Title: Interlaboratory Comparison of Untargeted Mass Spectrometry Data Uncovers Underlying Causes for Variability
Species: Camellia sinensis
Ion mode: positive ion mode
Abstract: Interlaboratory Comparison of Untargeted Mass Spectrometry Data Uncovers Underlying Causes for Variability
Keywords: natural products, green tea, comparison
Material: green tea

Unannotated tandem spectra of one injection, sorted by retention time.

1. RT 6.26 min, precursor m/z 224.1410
strong (>30%): 165.056
medium (5-30%): 121.065 93.070 101.950 166.058 79.055 100.112
weak (<5%): 137.965

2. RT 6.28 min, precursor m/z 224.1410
strong (>30%): 165.056 93.070 121.065
medium (5-30%): 101.950 79.055 166.056 100.113 91.055

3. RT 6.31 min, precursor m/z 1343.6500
strong (>30%): 625.153 741.438
medium (5-30%): 626.162 584.381 593.374 742.431 575.389 189.160 97.938 537.397 133.057 601.411 417.314 453.332 339.100 612.389 664.312 640.163 637.426 279.700 435.312 435.331

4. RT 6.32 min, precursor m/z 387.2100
strong (>30%): 331.130
medium (5-30%): 332.133 105.070 175.016 275.067
weak (<5%): 231.077

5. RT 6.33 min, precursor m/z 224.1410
strong (>30%): 165.055 93.071
medium (5-30%): 121.065 101.950 166.057 79.054 94.073 58.066
weak (<5%): 100.113

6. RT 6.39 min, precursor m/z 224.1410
strong (>30%): 165.056 93.070
medium (5-30%): 121.065 101.950 166.059 79.053
weak (<5%): 122.069

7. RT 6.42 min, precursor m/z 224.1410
strong (>30%): 165.055 93.070
medium (5-30%): 121.066 101.951 166.057 79.056 100.113

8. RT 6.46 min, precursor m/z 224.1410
strong (>30%): 165.055 121.066 93.070
medium (5-30%): 101.950 166.058 79.054 119.051
weak (<5%): 100.112

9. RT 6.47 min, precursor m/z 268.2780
strong (>30%): 119.048 251.202 100.108 79.054 95.082 235.195 253.216 137.135 229.102 81.036 187.148 223.209 197.069 83.086 159.114 224.117 139.041 71.085 227.132 168.046 165.124 211.206

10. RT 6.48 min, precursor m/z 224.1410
strong (>30%): 165.055 121.065
medium (5-30%): 93.070 101.950 166.059 79.054 100.115 122.069 119.050
weak (<5%): 60.081

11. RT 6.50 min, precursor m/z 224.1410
strong (>30%): 165.054 93.071
medium (5-30%): 121.065 166.059 101.950 100.112 79.054
weak (<5%): 94.073 58.065 119.050

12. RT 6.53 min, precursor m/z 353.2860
strong (>30%): 261.222
medium (5-30%): 262.225 243.212 109.102 173.131 163.149 107.087 149.134 135.117 95.086 123.117 121.101 161.132 187.148 81.070 147.116 137.132 131.085 335.257 177.163 159.118

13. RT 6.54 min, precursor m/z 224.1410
strong (>30%): 165.056 93.070
medium (5-30%): 121.066 101.951 166.058 79.053 119.051

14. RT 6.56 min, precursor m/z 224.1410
strong (>30%): 165.055
medium (5-30%): 121.065 93.070 101.950 166.057 79.053
weak (<5%): 58.063

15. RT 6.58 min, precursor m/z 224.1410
strong (>30%): 165.055 93.070 121.065
medium (5-30%): 101.950 79.054 100.110 166.061 119.051

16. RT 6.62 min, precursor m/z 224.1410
strong (>30%): 165.055
medium (5-30%): 93.070 121.065 101.950 166.059 79.054
weak (<5%): 119.049 100.114

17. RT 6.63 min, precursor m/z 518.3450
strong (>30%): 184.074 104.108
medium (5-30%): 500.313 501.317 185.076

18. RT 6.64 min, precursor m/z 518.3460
strong (>30%): 184.074 104.107
medium (5-30%): 500.314 501.315
weak (<5%): 258.107 185.076

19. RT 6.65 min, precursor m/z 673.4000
strong (>30%): 283.151 359.204 207.100
medium (5-30%): 284.154 360.203
weak (<5%): 208.099

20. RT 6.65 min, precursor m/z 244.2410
strong (>30%): 227.201 62.061
medium (5-30%): 226.218 183.173 228.203 124.087 71.085 97.100 95.086 85.103 164.927 161.983 109.102 83.084 206.191
weak (<5%): 109.034 208.171 161.894

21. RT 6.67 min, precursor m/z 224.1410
strong (>30%): 165.055 93.071 121.065
medium (5-30%): 101.950 79.055 166.060
weak (<5%): 100.113 94.073 119.050 58.065

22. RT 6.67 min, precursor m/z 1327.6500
strong (>30%): 625.156 725.441 437.341 419.337
medium (5-30%): 585.395 626.163 726.467 420.333 586.393 489.380 627.173 639.929 567.379 479.255 568.399 507.386 296.089 187.146 224.127 626.211 637.157 333.096

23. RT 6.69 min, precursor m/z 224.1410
strong (>30%): 165.055 93.070 121.065
medium (5-30%): 101.950 166.058 79.055 119.049 100.112
weak (<5%): 122.067

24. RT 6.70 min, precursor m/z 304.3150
strong (>30%): 212.236 91.055
medium (5-30%): 213.240 139.038 263.185 92.055

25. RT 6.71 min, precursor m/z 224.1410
strong (>30%): 165.055 93.070 121.065
medium (5-30%): 101.951 79.055 166.060
weak (<5%): 122.069

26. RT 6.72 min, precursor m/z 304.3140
strong (>30%): 212.238 91.054
medium (5-30%): 139.038 213.241
weak (<5%): 139.048 94.081 214.247

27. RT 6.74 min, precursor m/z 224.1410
strong (>30%): 165.055 93.071
medium (5-30%): 121.066 101.950 166.061 79.054
weak (<5%): 119.050

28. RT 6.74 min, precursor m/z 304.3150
strong (>30%): 212.236 91.055
medium (5-30%): 213.242 139.037 161.092 184.892
weak (<5%): 175.153 247.101

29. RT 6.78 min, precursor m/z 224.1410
strong (>30%): 165.056 93.070
medium (5-30%): 121.066 101.951 79.055 166.062
weak (<5%): 91.054

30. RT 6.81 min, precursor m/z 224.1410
strong (>30%): 165.055 121.065
medium (5-30%): 93.071 101.951 166.059 79.055 58.066 100.114 122.068
weak (<5%): 91.056 119.050 142.975 94.073

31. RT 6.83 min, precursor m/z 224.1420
strong (>30%): 165.054 93.070 121.066
medium (5-30%): 101.951 166.059 79.055
weak (<5%): 119.051

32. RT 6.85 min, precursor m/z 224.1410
strong (>30%): 165.055
medium (5-30%): 93.071 121.066 166.058 101.949 79.054
weak (<5%): 119.048

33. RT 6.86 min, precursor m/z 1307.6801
strong (>30%): 585.389 425.336 437.339 509.402 419.332 339.095 567.386 407.330 491.388 603.407 408.338 438.349 420.330 163.058
medium (5-30%): 604.407 309.085 455.351 568.393 295.104 586.410 217.105 669.453

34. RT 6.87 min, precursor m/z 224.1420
strong (>30%): 165.055
medium (5-30%): 121.066 93.070 101.950 166.059 119.048 79.055

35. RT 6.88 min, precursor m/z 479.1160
strong (>30%): 337.274 338.278
medium (5-30%): 339.280

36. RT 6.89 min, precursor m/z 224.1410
strong (>30%): 165.055
medium (5-30%): 93.070 121.066 101.951 166.059 79.055

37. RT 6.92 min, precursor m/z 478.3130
strong (>30%): 337.269 396.111
medium (5-30%): 171.117 397.118 184.072 478.306 462.185 338.274 398.095 203.140 266.018 398.108 441.301 343.127 299.249 104.110 360.092 309.102 126.052 284.115 396.779 412.123

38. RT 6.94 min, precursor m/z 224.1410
strong (>30%): 165.056 93.070
medium (5-30%): 121.066 101.951 79.054 166.059 119.050
weak (<5%): 60.079

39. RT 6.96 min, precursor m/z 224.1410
strong (>30%): 165.055
medium (5-30%): 121.066 93.070 101.950 166.059 79.054 207.032 119.051

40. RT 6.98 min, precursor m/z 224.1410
strong (>30%): 165.056 93.071 121.066
medium (5-30%): 101.950 166.059 79.055
weak (<5%): 119.047 91.056 99.971 100.114

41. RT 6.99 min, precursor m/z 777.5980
strong (>30%): 184.074
medium (5-30%): 393.268 594.376 337.202 552.704 613.357 617.316 453.105 699.269 515.214 614.381 626.196 680.940 131.058 581.107 591.558
weak (<5%): 185.077 355.292 319.077 179.184 485.333

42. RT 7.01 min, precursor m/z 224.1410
strong (>30%): 165.055
medium (5-30%): 93.071 121.065 101.950 166.060 79.054
weak (<5%): 100.112

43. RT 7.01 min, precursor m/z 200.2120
strong (>30%): 88.076 102.091
medium (5-30%): 74.060 117.960 71.085 116.110 74.095 121.044 96.965

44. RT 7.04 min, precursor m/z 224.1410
strong (>30%): 165.055 93.070
medium (5-30%): 121.066 101.951 166.060 79.054 94.073

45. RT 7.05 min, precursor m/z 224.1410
strong (>30%): 165.055 93.070
medium (5-30%): 121.065 144.140 101.950 166.058 79.054 100.114

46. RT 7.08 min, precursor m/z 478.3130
strong (>30%): 396.113 398.111 397.120
medium (5-30%): 343.128 414.131 337.272 441.302 316.159 399.112 416.123 338.274 337.117 319.045 306.285 400.112 441.281 355.084
weak (<5%): 207.099 358.132 415.131 219.067

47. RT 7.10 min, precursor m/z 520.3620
strong (>30%): 184.074 104.107
medium (5-30%): 502.328 503.331 185.077

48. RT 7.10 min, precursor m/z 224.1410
strong (>30%): 165.055 93.070 121.065
medium (5-30%): 166.058 101.951 79.055 119.048
weak (<5%): 58.064 100.112

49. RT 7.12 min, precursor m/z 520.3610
strong (>30%): 184.074 104.107
medium (5-30%): 502.327 503.336 185.074
weak (<5%): 258.107

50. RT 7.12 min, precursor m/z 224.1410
strong (>30%): 165.055 93.070 121.065
medium (5-30%): 101.950 166.059 79.056 119.051
weak (<5%): 122.068

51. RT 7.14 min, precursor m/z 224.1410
strong (>30%): 165.055 121.065
medium (5-30%): 93.071 101.951 166.058 100.112
weak (<5%): 119.050 79.054

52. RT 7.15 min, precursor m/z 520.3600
strong (>30%): 184.075 104.107
medium (5-30%): 502.326 464.238 398.110 396.114 397.112 373.152 383.169
weak (<5%): 105.115 479.546 495.877

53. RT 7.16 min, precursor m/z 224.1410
strong (>30%): 165.056
medium (5-30%): 93.070 121.065 166.058 101.951
weak (<5%): 119.051 58.065 100.113 79.053

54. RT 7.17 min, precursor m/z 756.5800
strong (>30%): 184.074

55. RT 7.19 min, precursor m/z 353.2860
strong (>30%): 261.221
medium (5-30%): 243.211 262.225 135.118 121.102 109.102 149.133 173.134 95.086 123.117 163.150 159.118 81.070 187.148 335.259 145.101 147.117 107.086
weak (<5%): 137.134 131.086 244.213 279.233

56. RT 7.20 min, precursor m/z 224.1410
strong (>30%): 165.055
medium (5-30%): 93.071 121.065 79.054 166.059 101.950

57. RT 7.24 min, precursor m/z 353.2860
strong (>30%): 261.221 187.111 315.195
medium (5-30%): 262.220 316.197 269.189 135.117 109.102 149.132 243.212 163.147 173.133 161.135 121.103 119.049 95.087 335.258 296.296 233.228 177.163 159.119 189.161

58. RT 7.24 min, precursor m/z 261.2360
strong (>30%): 136.932
medium (5-30%): 164.927 109.103 140.924 135.121 149.131 107.089 219.176 118.928 201.166 243.212 81.069 179.012 93.066 142.952 121.100 244.225 161.133 220.110 161.090 237.995 163.147

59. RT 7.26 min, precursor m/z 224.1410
strong (>30%): 165.055 93.070 121.065
medium (5-30%): 166.059 101.951 79.054 60.082
weak (<5%): 94.072 99.971

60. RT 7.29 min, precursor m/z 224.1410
strong (>30%): 165.055 93.069
medium (5-30%): 121.066 101.950 79.055 166.059 122.069
weak (<5%): 58.066 91.053
